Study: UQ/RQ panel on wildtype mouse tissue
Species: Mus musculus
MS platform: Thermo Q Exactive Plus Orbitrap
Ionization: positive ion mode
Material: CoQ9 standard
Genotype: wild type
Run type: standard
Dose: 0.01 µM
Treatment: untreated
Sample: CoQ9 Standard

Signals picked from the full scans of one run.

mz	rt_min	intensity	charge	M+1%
760.2	5.96	2.0e5	-	-
701.4	6.01	3.1e5	1	43
663.5	6.02	2.9e5	-	-
758.2	6.03	7.7e5	1	74
760.2	6.03	4.9e5	1	49
781.2	6.03	9.7e4	1	50
779.2	6.04	1.4e5	1	75
612.6	6.05	6.2e4	1	46
668.6	6.12	1.2e5	1	36
641.6	6.13	6.5e4	1	25
663.5	6.16	2.8e5	-	-
640.6	6.16	1.4e5	-	-
680.5	6.16	1.0e5	1	33
610.6	6.19	7.1e4	-	-
663.5	6.21	2.7e5	-	-
701.4	6.25	3.5e5	1	47
663.5	6.25	2.9e5	1	59
668.6	6.25	2.0e5	1	46
686.4	6.25	1.1e5	-	-
680.5	6.26	8.3e4	-	-
638.6	6.26	7.3e4	-	-
668.6	6.30	2.0e5	-	-
664.5	6.31	1.4e5	-	-
610.6	6.31	6.7e4	-	-
696.7	6.31	6.1e4	1	56
696.7	6.36	9.1e4	-	-
612.6	6.36	8.0e4	1	38
702.4	6.37	1.4e5	-	-
909.7	6.37	1.1e5	-	-
663.5	6.38	2.6e5	-	-
638.6	6.39	1.2e5	1	47
680.5	6.39	8.7e4	-	-
685.4	6.46	2.1e5	-	-
697.7	6.46	6.8e4	-	-
664.5	6.48	1.3e5	-	-
612.6	6.48	7.6e4	1	40
668.6	6.49	1.8e5	-	-
638.6	6.51	1.2e5	-	-
668.6	6.55	2.1e5	-	-
638.6	6.58	1.6e5	1	43
